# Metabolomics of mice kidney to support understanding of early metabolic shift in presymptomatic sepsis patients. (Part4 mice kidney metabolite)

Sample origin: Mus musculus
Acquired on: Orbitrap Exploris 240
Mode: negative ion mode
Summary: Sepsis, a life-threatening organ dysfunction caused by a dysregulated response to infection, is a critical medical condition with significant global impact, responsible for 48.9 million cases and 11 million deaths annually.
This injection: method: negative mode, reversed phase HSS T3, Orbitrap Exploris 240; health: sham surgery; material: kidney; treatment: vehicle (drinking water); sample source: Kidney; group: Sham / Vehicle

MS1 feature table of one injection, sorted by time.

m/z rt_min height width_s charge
371.266 5.57 1.7e5 3 -
479.248 5.57 1.6e5 3 -
454.225 5.57 1.3e5 3 -
416.251 5.57 1.3e5 3 -
462.257 5.57 1.3e5 3 -
117.056 5.57 1.3e5 3 -
427.078 5.57 1.2e5 3 -
157.931 5.57 1.1e5 7 -
294.030 5.57 1.0e5 3 -
610.137 5.57 9.9e4 3 -
143.952 5.57 9.9e4 6 -
530.244 5.57 9.8e4 3 -
185.947 5.57 9.7e4 7 -
175.942 5.57 8.6e4 7 -
409.186 5.57 8.4e4 3 -
433.071 5.57 7.5e4 2 -
293.938 5.57 6.9e4 3 -
572.244 5.57 6.6e4 3 -
384.078 5.58 4.8e5 3 1
418.039 5.58 4.3e5 4 -
467.933 5.58 3.4e5 4 1
186.077 5.58 3.3e5 3 -
497.063 5.58 2.9e5 3 -
661.134 5.58 2.5e5 3 1
426.072 5.58 2.2e5 4 -
318.010 5.58 1.9e5 4 -
381.155 5.58 1.3e5 5 -
302.172 5.58 1.2e5 3 -
420.035 5.58 1.1e5 4 -
374.049 5.58 1.1e5 3 -
253.968 5.58 9.8e4 4 -
297.939 5.58 8.9e4 4 -
575.006 5.58 8.7e4 3 -
442.053 5.58 8.2e4 3 -
472.077 5.58 8.2e4 3 -
316.963 5.58 7.7e4 4 -
421.927 5.58 7.1e4 4 -
301.933 5.58 7.1e4 4 -
459.171 5.58 6.8e4 3 -
265.004 5.59 4.4e5 4 -
542.061 5.59 3.8e5 3 1
511.108 5.59 3.7e5 3 -
496.055 5.59 2.3e5 4 -
630.182 5.59 2.2e5 3 -
312.951 5.59 2.0e5 4 -
501.080 5.59 1.6e5 3 -
244.130 5.59 1.5e5 3 -
254.976 5.59 1.4e5 4 -
367.960 5.59 1.3e5 5 -
377.989 5.59 1.3e5 4 -
322.980 5.59 1.0e5 4 -
441.045 5.59 9.8e4 3 -
361.105 5.59 9.3e4 3 -
359.194 5.59 9.0e4 3 -
455.932 5.59 9.0e4 5 -
280.041 5.59 8.6e4 4 -
326.992 5.59 7.3e4 4 -
408.176 5.59 7.0e4 5 -
314.948 5.59 6.4e4 4 -
392.034 5.60 2.3e5 3 1
298.965 5.60 2.2e5 3 -
382.006 5.60 1.7e5 3 -
641.376 5.60 1.4e5 3 2
376.981 5.60 1.2e5 3 -
354.999 5.60 1.1e5 5 -
288.937 5.60 1.1e5 5 -
359.230 5.60 9.6e4 3 -
290.934 5.60 7.5e4 5 -
306.999 5.60 7.4e4 5 -
263.067 5.60 7.3e4 3 -
300.963 5.60 6.8e4 5 -
188.986 5.61 3.3e5 3 -
415.231 5.61 1.4e5 3 1
286.177 5.61 8.0e4 3 -
349.868 5.61 7.1e4 43 -
125.873 5.62 4.8e5 5 -
258.146 5.62 2.9e5 5 1
137.899 5.62 2.4e5 11 -
207.931 5.62 1.8e5 11 -
239.903 5.62 1.6e5 12 -
304.097 5.62 1.2e5 3 -
126.881 5.64 2.9e5 12 -
180.900 5.64 2.6e5 12 -
136.910 5.64 2.6e5 12 -
336.018 5.64 1.1e5 3 -
346.047 5.64 9.7e4 3 -
522.257 5.64 9.0e4 3 -
216.981 5.64 8.0e4 5 -
325.990 5.64 7.9e4 3 -
257.913 5.64 7.2e4 11 -
686.348 5.65 4.3e5 3 1
170.871 5.65 2.3e5 12 -
172.868 5.65 1.6e5 11 -
168.836 5.65 8.9e4 11 -
138.907 5.65 8.6e4 12 -
197.890 5.65 8.6e4 11 -
162.839 5.66 5.5e5 13 -
293.114 5.66 5.1e5 3 1
432.160 5.66 1.7e5 3 1
354.144 5.66 1.7e5 3 -
424.058 5.67 1.5e5 3 -
414.029 5.67 1.3e5 3 -
239.053 5.67 1.1e5 5 -
404.000 5.67 1.1e5 3 -
379.060 5.67 7.6e4 3 -
459.221 5.67 6.9e4 3 -
407.230 5.67 6.4e4 5 -
317.126 5.68 9.9e4 3 -
344.182 5.68 6.6e4 3 -
438.184 5.69 4.8e5 3 1
187.109 5.69 3.9e5 3 -
748.437 5.69 2.9e5 3 1
306.008 5.69 1.9e5 3 -
316.036 5.69 1.9e5 3 -
341.984 5.69 1.4e5 3 -
421.195 5.69 1.2e5 3 -
331.112 5.69 8.3e4 3 -
308.005 5.69 8.2e4 3 -
343.981 5.69 7.3e4 3 -
360.178 5.69 7.2e4 3 -
272.162 5.69 6.8e4 3 -
492.247 5.70 1.5e5 3 -
444.210 5.70 6.5e4 3 -
180.973 5.71 1.6e5 12 -
332.183 5.71 1.5e5 3 -
229.874 5.73 2.3e5 11 -
231.135 5.73 1.9e5 3 -
316.188 5.73 1.8e5 3 -
541.263 5.73 1.7e5 3 1
187.861 5.73 1.6e5 11 -
655.379 5.73 1.4e5 3 -
346.162 5.73 1.1e5 3 -
153.900 5.73 8.4e4 11 -
197.808 5.73 6.4e4 13 -
215.868 5.74 4.7e5 11 -
125.873 5.74 4.6e5 5 -
127.870 5.74 3.2e5 11 -
217.866 5.74 3.1e5 11 -
227.894 5.74 2.4e5 11 -
219.845 5.74 1.9e5 11 -
183.848 5.74 1.9e5 11 -
207.837 5.74 1.7e5 5 -
205.840 5.74 1.6e5 10 -
221.842 5.74 1.3e5 10 -
170.833 5.74 1.2e5 12 -
197.902 5.74 1.2e5 11 -
569.342 5.74 1.2e5 3 -
238.858 5.74 1.1e5 11 -
256.955 5.74 1.1e5 11 -
167.928 5.74 9.6e4 11 -
231.871 5.74 8.7e4 11 -
258.916 5.74 8.6e4 11 -
172.830 5.74 7.3e4 11 -
161.850 5.74 7.0e4 5 -
163.847 5.74 6.3e4 11 -
211.918 5.75 1.6e5 11 -
131.035 5.75 1.6e5 3 -
185.845 5.75 1.3e5 11 -
712.473 5.75 1.2e5 3 -
338.136 5.75 1.1e5 3 -
757.364 5.75 1.0e5 3 -
189.858 5.75 1.0e5 12 -
248.887 5.75 1.0e5 11 -
240.855 5.75 7.2e4 11 -
385.162 5.76 2.5e5 3 -
371.266 5.76 2.1e5 3 -
128.878 5.76 1.8e5 13 -
326.830 5.76 1.1e5 11 -
232.119 5.77 7.7e4 3 -
279.135 5.78 2.4e5 3 -
157.872 5.78 1.3e5 28 -
277.119 5.78 1.0e5 4 -
857.437 5.78 7.6e4 3 -
710.242 5.79 5.4e5 2 -
308.989 5.79 4.7e5 4 -
344.965 5.79 4.2e5 3 -
272.023 5.79 4.1e5 3 -
318.029 5.79 3.6e5 3 -
317.020 5.79 2.6e5 4 -
529.106 5.79 2.6e5 2 -
421.209 5.79 2.4e5 3 -
445.200 5.79 2.2e5 2 -
286.091 5.79 2.1e5 3 -
146.082 5.79 2.1e5 3 -
301.026 5.79 1.7e5 3 -
244.100 5.79 1.7e5 3 -
461.172 5.79 1.6e5 3 -
528.099 5.79 1.6e5 3 -
417.953 5.79 1.5e5 3 -
288.067 5.79 1.5e5 4 -
386.016 5.79 1.3e5 3 -
366.982 5.79 1.3e5 4 -
380.942 5.79 1.2e5 3 -
329.998 5.79 1.2e5 4 -
347.970 5.79 1.2e5 3 -
488.130 5.79 1.1e5 3 -
219.101 5.79 1.1e5 3 -
353.967 5.79 1.1e5 3 -
313.026 5.79 9.8e4 3 -
351.970 5.79 9.6e4 3 -
822.400 5.79 8.4e4 3 -
393.214 5.79 8.1e4 3 -
335.019 5.79 7.7e4 3 -
365.974 5.79 7.4e4 4 -
402.979 5.79 6.9e4 4 -
354.078 5.79 6.8e4 3 -
259.130 5.80 4.1e5 3 1
281.099 5.80 4.0e5 3 -
254.080 5.80 3.1e5 3 -
162.982 5.80 2.7e5 9 -
543.108 5.80 2.0e5 3 -
378.945 5.80 1.4e5 3 -
507.132 5.80 1.2e5 3 -
256.077 5.80 1.1e5 3 -
194.046 5.80 1.0e5 3 -
304.996 5.80 9.7e4 4 -
370.994 5.80 9.1e4 3 -
431.179 5.80 9.1e4 3 -
316.002 5.80 7.5e4 3 -
355.965 5.80 7.2e4 3 -
247.112 5.81 3.6e5 3 -
230.997 5.81 1.8e5 3 -
669.791 5.81 1.3e5 3 2
589.285 5.81 7.8e4 3 2
272.162 5.82 8.8e4 3 -
482.025 5.82 6.4e4 3 -
358.198 5.84 2.7e5 3 -
286.177 5.84 1.2e5 3 -
311.974 5.84 8.4e4 3 -
245.114 5.85 2.1e5 3 -
332.032 5.85 1.6e5 3 -
531.278 5.85 1.3e5 3 -
322.003 5.85 1.2e5 3 -
657.358 5.85 9.8e4 3 1
227.104 5.85 9.5e4 3 -
327.986 5.86 4.7e5 3 -
221.093 5.86 4.5e5 3 1
476.236 5.86 2.3e5 3 -
549.235 5.86 2.0e5 3 -
514.210 5.86 1.9e5 3 -
539.232 5.86 1.7e5 3 -
207.931 5.86 1.6e5 19 -
473.147 5.86 1.6e5 3 -
509.124 5.86 1.2e5 3 -
344.183 5.86 9.6e4 3 -
329.983 5.86 9.4e4 3 -
366.015 5.86 8.7e4 3 -
130.087 5.86 7.3e4 4 -
298.141 5.86 6.5e4 3 -
492.144 5.87 5.1e5 3 -
502.173 5.87 4.7e5 3 -
590.229 5.87 2.8e5 3 -
301.049 5.87 2.8e5 3 -
291.021 5.87 2.3e5 3 -
300.041 5.87 2.2e5 3 -
326.997 5.87 1.5e5 3 -
269.112 5.87 1.5e5 3 -
290.013 5.87 1.4e5 3 -
414.034 5.87 1.2e5 3 -
328.995 5.87 1.1e5 3 -
344.051 5.87 9.9e4 3 -
695.282 5.87 9.8e4 3 -
421.221 5.87 9.6e4 3 -
384.073 5.87 9.5e4 3 -
303.050 5.87 8.7e4 3 -
446.979 5.87 8.6e4 3 -
202.122 5.87 8.0e4 3 -
348.995 5.87 7.4e4 3 -
317.093 5.87 7.1e4 3 -
369.037 5.87 6.6e4 3 -
102.949 5.88 3.2e5 83 -
136.910 5.88 2.6e5 48 -
628.290 5.88 1.1e5 3 2
320.023 5.89 3.7e5 3 -
330.052 5.89 3.4e5 3 -
302.172 5.89 2.1e5 3 -
348.177 5.89 2.0e5 3 -
365.168 5.89 1.9e5 3 -
302.161 5.89 1.9e5 3 -
345.128 5.89 1.6e5 3 -
304.130 5.89 1.6e5 3 -
356.000 5.89 1.6e5 3 -
172.868 5.89 1.4e5 21 -
357.997 5.89 1.4e5 3 -
322.020 5.89 1.1e5 3 -
272.162 5.89 1.1e5 3 -
500.284 5.89 1.1e5 3 -
233.930 5.89 8.0e4 23 -
153.900 5.89 6.7e4 19 -
126.881 5.90 2.5e5 20 -
520.289 5.90 2.2e5 3 1
170.871 5.90 2.2e5 20 -
326.830 5.90 1.2e5 17 -
149.887 5.90 8.6e4 20 -
531.242 5.90 7.2e4 3 -
471.207 5.90 6.8e4 3 -
197.890 5.90 6.7e4 17 -
239.903 5.91 1.4e5 24 -
205.840 5.91 1.2e5 11 -
677.333 5.91 1.2e5 3 2
197.902 5.91 8.2e4 15 -
564.279 5.91 8.1e4 3 -
279.084 5.91 7.9e4 3 -
231.871 5.91 7.2e4 15 -
724.820 5.91 7.1e4 3 2
391.199 5.91 6.4e4 3 -
215.868 5.93 4.5e5 14 -
125.873 5.93 4.2e5 14 -
217.866 5.93 2.8e5 14 -
127.870 5.93 2.5e5 14 -
229.874 5.93 2.1e5 15 -
137.899 5.93 1.9e5 15 -
211.918 5.93 1.9e5 15 -
207.837 5.93 1.4e5 5 -
251.949 5.93 7.1e4 2 -
711.284 5.94 3.4e5 3 2
497.237 5.94 2.4e5 3 -
93.035 5.94 1.4e5 3 -
358.198 5.94 7.5e4 3 -
345.178 5.95 2.5e5 3 1
253.119 5.95 1.1e5 3 -
533.346 5.95 9.6e4 3 -
302.136 5.95 9.6e4 3 -
193.877 5.95 8.9e4 19 -
343.130 5.95 7.8e4 3 -
343.148 5.95 7.0e4 3 -
374.078 5.96 4.2e5 3 1
364.049 5.96 3.8e5 3 1
354.020 5.96 2.3e5 3 -
356.017 5.96 1.3e5 3 -
311.107 5.96 1.3e5 3 -
355.029 5.96 1.2e5 3 -
209.990 5.96 1.2e5 3 -
329.081 5.96 1.1e5 3 -
459.319 5.96 1.1e5 3 -
826.935 5.96 1.1e5 3 2
319.052 5.96 1.0e5 3 -
386.204 5.96 7.8e4 3 -
678.278 5.97 3.0e5 3 1
248.079 5.97 1.6e5 3 -
294.084 5.97 1.3e5 3 -
372.944 5.97 1.1e5 3 -
382.973 5.97 9.7e4 3 -
700.364 5.97 9.4e4 3 -
664.347 5.97 9.1e4 3 -
362.072 5.97 7.5e4 3 -
393.001 5.97 7.5e4 3 -
422.194 5.97 7.2e4 2 -
241.119 5.98 1.4e5 3 -
314.136 5.98 1.3e5 3 -
358.047 5.98 1.1e5 3 -
707.840 5.98 9.3e4 3 2
281.112 5.98 8.7e4 3 -
865.383 5.98 8.6e4 3 1
313.049 5.98 7.6e4 3 -
641.345 5.99 3.9e5 3 2
330.204 5.99 2.5e5 3 1
373.123 5.99 1.4e5 3 -
408.178 5.99 8.6e4 3 -
348.018 5.99 6.5e4 3 -
868.413 6.00 3.2e5 3 2
974.001 6.00 9.7e4 3 2
117.056 6.00 7.8e4 8 -
460.224 6.00 6.9e4 2 -
474.257 6.01 1.3e5 3 -
471.207 6.01 9.7e4 3 -
651.782 6.03 1.9e5 3 2
130.087 6.03 1.3e5 3 -
359.107 6.03 1.2e5 2 -
414.186 6.03 1.1e5 3 -
227.997 6.03 1.0e5 3 -
267.096 6.03 7.5e4 3 -
344.031 6.03 6.3e4 3 -
300.193 6.04 2.2e5 3 1
230.997 6.04 8.6e4 4 -
315.168 6.04 8.4e4 4 -
371.230 6.05 3.3e5 3 1
264.957 6.05 2.6e5 3 -
319.984 6.05 2.2e5 3 -
254.928 6.05 2.2e5 3 1
601.311 6.05 2.0e5 2 1
274.986 6.05 1.9e5 4 -
309.955 6.05 1.4e5 3 -
306.004 6.05 8.2e4 3 -
214.033 6.05 6.9e4 3 -
277.935 6.05 6.7e4 3 -
266.954 6.05 6.7e4 3 -
291.976 6.05 6.4e4 3 -
197.043 6.05 6.3e4 3 -
408.077 6.06 4.5e5 3 1
319.098 6.06 2.2e5 3 -
424.147 6.06 1.6e5 3 -
449.252 6.06 1.1e5 3 -
321.985 6.06 1.1e5 3 -
817.433 6.06 1.1e5 3 -
373.173 6.06 9.2e4 4 -
332.014 6.06 8.9e4 3 -
330.061 6.06 8.1e4 3 -
347.089 6.06 7.7e4 3 -
357.080 6.06 7.6e4 3 -
